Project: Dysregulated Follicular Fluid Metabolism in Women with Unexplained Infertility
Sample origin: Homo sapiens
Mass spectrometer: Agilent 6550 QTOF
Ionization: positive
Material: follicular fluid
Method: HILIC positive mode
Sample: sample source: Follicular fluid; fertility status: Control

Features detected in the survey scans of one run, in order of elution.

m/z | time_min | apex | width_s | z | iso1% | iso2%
284.3276 | 18.30 | 1.3e3 | 51 | - | - | -
213.1086 | 18.40 | 1.8e3 | 144 | - | - | -
530.3058 | 18.40 | 1.6e3 | 139 | - | - | -
610.1782 | 18.40 | 1.3e3 | 157 | - | - | -
337.2111 | 18.40 | 1.3e3 | 60 | - | - | -
185.1994 | 18.40 | 1.2e3 | 37 | - | - | -
703.5333 | 18.40 | 1.2e3 | 47 | - | - | -
280.1901 | 18.40 | 1.2e3 | 38 | - | - | -
276.1028 | 18.45 | 4.8e3 | 247 | - | - | -
200.2349 | 18.45 | 1.7e3 | 148 | - | - | -
601.4657 | 18.45 | 1.6e3 | 212 | - | - | -
186.9090 | 18.45 | 1.4e3 | 35 | - | - | -
178.0755 | 18.45 | 1.3e3 | 45 | - | - | -
490.2635 | 18.45 | 1.2e3 | 25 | - | - | -
404.1423 | 18.53 | 3.0e3 | 279 | - | - | -
381.1878 | 18.53 | 1.7e3 | 59 | - | - | -
141.1005 | 18.53 | 1.6e3 | 116 | - | - | -
583.1551 | 18.53 | 1.6e3 | 220 | - | - | -
608.3839 | 18.53 | 1.5e3 | 214 | - | - | -
135.0891 | 18.53 | 1.5e3 | 48 | - | - | -
238.1049 | 18.53 | 1.3e3 | 80 | - | - | -
447.2233 | 18.53 | 1.2e3 | 34 | - | - | -
287.1028 | 18.59 | 1.8e3 | 247 | - | - | -
459.1829 | 18.59 | 1.3e3 | 56 | - | - | -
353.0573 | 18.59 | 1.2e3 | 42 | - | - | -
340.3492 | 18.59 | 1.2e3 | 51 | - | - | -
338.1627 | 18.59 | 9.9e2 | 46 | - | - | -
277.1071 | 18.68 | 2.2e3 | 72 | - | - | -
417.1751 | 18.68 | 1.6e3 | 179 | - | - | -
301.1188 | 18.68 | 1.5e3 | 145 | - | - | -
245.0961 | 18.68 | 1.4e3 | 116 | - | - | -
335.0970 | 18.74 | 3.4e3 | 239 | - | - | -
304.0789 | 18.74 | 3.1e3 | 270 | - | - | -
273.1623 | 18.74 | 1.4e3 | 183 | - | - | -
538.3925 | 18.74 | 1.3e3 | 31 | - | - | -
497.4187 | 18.74 | 1.2e3 | 42 | - | - | -
281.2918 | 18.74 | 1.1e3 | 30 | - | - | -
312.1631 | 18.74 | 1.1e3 | 26 | - | - | -
462.2336 | 18.82 | 1.7e3 | 171 | - | - | -
121.0330 | 18.82 | 1.6e3 | 184 | - | - | -
